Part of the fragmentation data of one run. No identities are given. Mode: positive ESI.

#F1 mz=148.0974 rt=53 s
148.0970/100; 140.0817/51; 113.0560/23; 98.0362/13; 126.0647/10; 132.0694/6; 141.0839/6; 98.0525/5; 97.0087/5; 84.0428/4

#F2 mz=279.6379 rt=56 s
136.0754/100; 214.1312/41; 119.0479/19; 197.1053/19; 91.0507/15; 182.0827/12; 155.0802/10; 107.0468/9; 165.0553/9; 215.1218/7

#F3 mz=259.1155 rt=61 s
259.1144/100; 253.1620/33; 86.0949/24; 234.9928/20; 84.0854/14; 139.0876/14; 156.9582/14; 110.0682/13; 213.0813/13; 248.1407/12

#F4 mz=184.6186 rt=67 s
110.0706/100; 86.0962/38; 156.0779/20; 166.0648/19; 90.9451/17; 83.0616/12; 141.9572/10; 119.0482/10; 138.0518/10; 143.0682/10

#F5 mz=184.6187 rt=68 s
110.0700/100; 86.0963/34; 183.1113/10; 148.9630/10; 108.9563/9; 156.0755/9; 155.0789/7; 113.9662/7; 179.0049/7; 83.0583/7

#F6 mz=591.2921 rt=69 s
591.2923/100; 332.1435/65; 223.1565/55; 110.0696/29; 205.1088/18; 517.7662/17; 86.0576/17; 251.1426/17; 86.0958/17; 129.1000/16

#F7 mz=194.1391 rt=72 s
175.1205/100; 132.1006/93; 185.1030/62; 194.1363/51; 86.0959/50; 98.0637/40; 82.9314/22; 138.1246/21; 150.9611/21; 136.1007/20

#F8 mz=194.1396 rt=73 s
86.0962/100; 112.0861/53; 175.1217/27; 183.1564/22; 101.9994/21; 153.0600/21; 161.0324/20; 138.0628/19; 171.0246/19; 149.1074/18

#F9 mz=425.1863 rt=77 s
425.1880/100; 235.0860/13; 343.6582/12; 136.0768/11; 190.0615/10; 165.0760/8; 253.1230/7; 129.0999/6; 110.0696/6; 411.1872/6

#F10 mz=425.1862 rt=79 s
425.1868/100; 235.0826/24; 136.0726/18; 343.6575/17; 120.0785/14; 217.0783/11; 110.0712/10; 211.1447/9; 318.6797/9; 144.0746/8

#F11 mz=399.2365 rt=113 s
399.2362/100; 240.1423/17; 86.0959/12; 286.1506/12; 227.1069/11; 229.1553/10; 84.0809/9; 251.1126/9; 222.0988/8; 155.0866/7

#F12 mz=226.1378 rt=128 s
181.0968/100; 125.0683/24; 136.0746/16; 119.0478/7; 153.1001/6; 91.0518/6; 185.1254/6; 84.0442/5; 112.0818/4; 181.0662/4

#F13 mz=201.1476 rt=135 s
86.0963/100; 175.1236/39; 185.1016/21; 112.0874/21; 158.0898/18; 128.9489/17; 132.1000/14; 130.0969/13; 148.1060/13; 120.0852/12

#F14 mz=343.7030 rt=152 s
229.1548/100; 214.1297/38; 142.0972/36; 169.1084/22; 156.0944/20; 186.1346/16; 230.1579/14; 120.0797/13; 112.0860/12; 127.0858/12

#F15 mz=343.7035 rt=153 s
229.1552/100; 214.1299/38; 142.0974/33; 169.1087/19; 156.0948/18; 112.0864/14; 186.1352/14; 230.1577/13; 127.0854/11; 311.1834/10

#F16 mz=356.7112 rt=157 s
229.1549/100; 86.0955/58; 199.1805/53; 153.1032/35; 169.1026/31; 240.1469/27; 155.1038/25; 183.1242/21; 141.1004/19; 212.1533/12

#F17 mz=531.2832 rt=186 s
531.2808/100; 434.2318/20; 229.1527/15; 321.1409/14; 251.1433/9; 461.2778/6; 239.1051/6; 375.1521/6; 205.1206/6; 322.1164/6

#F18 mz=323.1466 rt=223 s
323.1477/100; 321.2046/16; 145.0976/14; 296.9707/14; 154.0152/14; 277.0497/13; 227.0942/13; 267.0629/11; 284.9567/11; 142.0181/11

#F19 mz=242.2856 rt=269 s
242.2861/100; 120.0796/11; 156.9823/9; 85.0984/9; 123.1208/9; 154.0472/8; 155.1032/8; 197.0043/8; 211.9553/7; 141.1648/4

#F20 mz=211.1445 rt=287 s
211.1462/100; 86.0961/10; 138.1283/7; 202.0144/6; 183.1520/6; 137.0587/6; 87.1001/5; 165.0473/5; 194.1239/5; 151.1470/4

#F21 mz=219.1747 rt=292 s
219.1762/100; 175.1134/16; 112.0299/14; 160.0969/11; 158.0954/8; 88.9511/8; 197.0127/8; 217.0444/8; 135.9296/7; 119.0871/6

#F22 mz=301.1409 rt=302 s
301.1429/100; 86.0919/16; 278.9984/15; 91.0528/14; 142.0175/13; 284.9368/11; 221.0018/11; 287.8681/11; 211.0802/10; 217.0806/9

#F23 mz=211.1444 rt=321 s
211.1456/100; 98.0600/13; 86.0941/8; 154.0719/7; 155.1476/6; 85.9813/6; 196.1234/5; 114.0612/5; 114.0915/5; 183.1205/4

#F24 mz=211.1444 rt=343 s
211.1462/100; 86.0975/15; 154.0762/11; 138.1301/10; 85.0699/8; 98.0657/7; 127.0878/6; 149.0035/5; 187.0362/5; 164.8708/5

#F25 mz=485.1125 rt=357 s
485.1153/100; 171.0484/6; 257.9829/5; 271.2570/5; 354.8547/5; 115.0341/5; 423.2129/4; 211.0105/4; 295.1061/4; 451.3225/4

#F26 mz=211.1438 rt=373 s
211.1402/100; 114.0884/18; 194.1184/18; 154.0766/15; 155.0860/12; 138.1272/11; 86.0969/9; 84.9600/6; 129.9560/6; 153.0491/6

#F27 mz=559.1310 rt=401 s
559.1324/100; 91.0573/6; 225.0406/4; 227.0446/4; 355.0744/3; 357.0717/3; 209.0280/3; 281.1445/3; 513.3367/2; 145.0529/2

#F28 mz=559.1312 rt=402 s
559.1292/100; 225.0452/11; 301.0616/9; 207.1063/7; 227.0444/6; 224.0670/6; 372.1672/6; 344.9776/5; 226.0498/5; 284.0692/5

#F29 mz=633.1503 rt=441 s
633.1505/100; 225.0520/5; 299.0624/4; 223.0586/4; 357.0715/3; 226.0417/3; 431.0886/3; 631.4380/3; 355.0650/2; 432.0846/2

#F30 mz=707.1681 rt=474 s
707.1671/100; 373.0999/5; 223.0662/4; 299.0798/3; 357.0637/3; 372.1021/3; 431.0880/3; 149.0450/3; 371.0911/3; 356.0679/3

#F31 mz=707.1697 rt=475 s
707.1719/100; 448.1287/6; 356.0769/5; 373.0844/5; 431.0767/4; 167.0580/3; 285.0063/3; 445.1282/3; 223.0658/3; 447.1187/3

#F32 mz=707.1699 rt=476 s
707.1674/100; 431.0910/12; 301.0591/12; 226.0532/8; 209.9185/7; 447.1198/7; 132.9857/6; 344.7786/6; 324.8019/5; 362.0404/5

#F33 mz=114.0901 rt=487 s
114.0913/100; 110.0134/13; 100.0069/9; 110.9574/7; 92.9429/4; 102.9835/4

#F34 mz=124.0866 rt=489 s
124.0875/100; 123.0891/28; 124.0352/20; 123.9660/9; 123.1126/5

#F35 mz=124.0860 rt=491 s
124.0853/100; 83.0591/15

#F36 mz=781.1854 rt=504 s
781.1873/100; 371.0990/12; 355.0711/8; 301.0578/7; 373.0965/7; 223.0640/6; 447.1187/6; 356.0698/6; 300.0557/6; 299.0661/6

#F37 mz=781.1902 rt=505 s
781.1860/100; 373.0955/10; 371.1039/9; 299.0609/8; 355.0702/6; 779.5240/6; 300.0610/6; 372.1039/5; 374.1059/5; 301.0513/4

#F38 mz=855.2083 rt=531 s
855.2088/100; 372.1043/30; 299.0615/25; 371.1020/22; 355.0678/20; 300.0635/20; 225.0446/19; 373.1013/16; 356.0675/16; 285.0045/14

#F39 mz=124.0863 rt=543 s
124.0841/100; 83.0601/12

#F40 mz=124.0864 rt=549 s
124.0869/100; 83.0626/5

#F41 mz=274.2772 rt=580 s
163.1467/100; 272.1438/81; 234.0761/78; 86.0929/75; 269.0649/75; 86.0576/69; 126.0611/62; 133.0792/62; 90.9778/53; 230.2499/53

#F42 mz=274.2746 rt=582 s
274.2759/100; 106.0849/10; 271.3004/10; 181.0007/8; 228.9104/7; 253.8616/5

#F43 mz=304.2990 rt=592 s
91.0546/100; 302.3078/37; 212.2382/26; 120.0452/20; 184.8903/20; 265.0993/14; 80.9451/11; 234.8913/8

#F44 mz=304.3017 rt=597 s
304.3026/100; 91.0531/70; 302.3028/17; 184.8963/16; 212.2335/16; 162.9075/14; 173.1073/11; 252.9897/10; 92.0516/9; 284.2940/8

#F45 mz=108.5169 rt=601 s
97.0067/100; 106.0147/98; 87.0026/36; 96.0065/32; 88.0025/30; 77.9977/24; 105.0112/15; 98.9481/10; 97.1181/10; 93.9390/8

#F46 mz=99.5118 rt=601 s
97.0092/100; 88.0034/43; 98.0061/25; 96.0086/8; 89.0021/7; 78.9999/6; 74.9367/5; 92.9480/3; 88.0489/3; 87.0012/2

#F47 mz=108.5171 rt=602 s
96.0090/100; 87.0033/77; 106.0146/27; 97.0097/16; 98.0116/13; 105.0140/12; 88.0011/11; 86.0062/8; 77.9976/6; 100.0094/4

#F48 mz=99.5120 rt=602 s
97.0087/100; 96.0088/32; 88.0039/28; 87.0040/20; 98.0064/15; 89.0006/9; 90.9461/6; 74.9357/4; 92.9463/3; 96.9808/3

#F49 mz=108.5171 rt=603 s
96.0087/100; 87.0036/80; 105.0141/20; 86.0043/7; 106.0166/6; 95.0106/5; 98.0132/4; 99.9473/4; 77.9967/4; 88.0040/3

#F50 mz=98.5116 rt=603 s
87.0038/100; 96.0084/76; 97.0096/36; 88.0025/16; 86.0037/6; 95.0104/5; 90.9432/5; 94.9913/4; 87.1227/3; 90.0100/3

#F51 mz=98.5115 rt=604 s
96.0083/100; 87.0032/85; 97.0091/11; 90.9468/6; 95.0112/5; 77.9972/5; 86.0058/5; 88.0039/4

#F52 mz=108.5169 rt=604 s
87.0033/100; 96.0089/73; 105.0132/18; 95.0110/11; 77.9986/10; 86.0057/8; 98.0125/4; 97.0057/2

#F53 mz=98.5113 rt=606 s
96.0085/100; 87.0034/85; 95.0107/7; 90.9468/6; 77.9973/5; 86.0069/4; 88.0044/3; 97.0088/3

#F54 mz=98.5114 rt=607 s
96.0084/100; 87.0034/91; 95.0101/7; 77.9979/5; 86.0062/4; 97.0060/3; 88.0013/3; 90.9459/3; 88.9525/2

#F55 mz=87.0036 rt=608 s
81.9982/100; 87.0034/76

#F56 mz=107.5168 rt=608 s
86.0061/100; 95.0103/50; 87.0043/41; 96.0095/26; 93.0191/17; 104.0194/16; 77.0025/15; 85.9889/13; 87.0648/11; 105.0125/8

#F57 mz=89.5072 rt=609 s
87.0032/100; 86.0053/10; 77.9981/7; 87.1036/3; 88.0068/2

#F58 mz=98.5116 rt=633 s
87.0042/100; 96.0115/56; 95.0159/11; 97.0075/8

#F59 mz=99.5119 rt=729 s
97.0090/100; 98.0070/67; 87.9996/36; 87.0096/34; 77.9976/27; 96.0101/25

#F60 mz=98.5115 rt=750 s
96.0089/100; 87.0043/89; 98.5125/46; 88.5025/15; 75.9290/13; 95.5141/12; 86.5023/10; 96.1885/10

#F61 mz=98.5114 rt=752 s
96.0088/100; 87.0038/93; 87.5042/17; 98.5078/16; 97.0084/11; 96.2009/6; 88.3277/4

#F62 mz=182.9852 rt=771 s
159.9691/100; 86.0959/29; 141.9561/18; 179.9558/17; 113.9629/16; 131.9874/15; 109.9540/15; 170.0551/14; 178.9549/14; 131.9695/13

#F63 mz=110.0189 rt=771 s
87.0035/100; 96.0086/66; 99.0151/12; 105.0126/10; 88.0046/8; 100.9424/7; 104.0124/7

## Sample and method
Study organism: Homo sapiens
MS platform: maXis
Study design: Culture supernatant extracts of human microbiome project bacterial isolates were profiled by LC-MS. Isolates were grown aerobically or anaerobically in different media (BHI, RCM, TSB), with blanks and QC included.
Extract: SPE, 100% methanol elution
Medium: reinforced clostridial medium
Method: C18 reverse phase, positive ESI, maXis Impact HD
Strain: Bacteroides sp. 2 1 16
Material: culture supernatant
Setting: anaerobic
Title: HMP cultures full set
Repository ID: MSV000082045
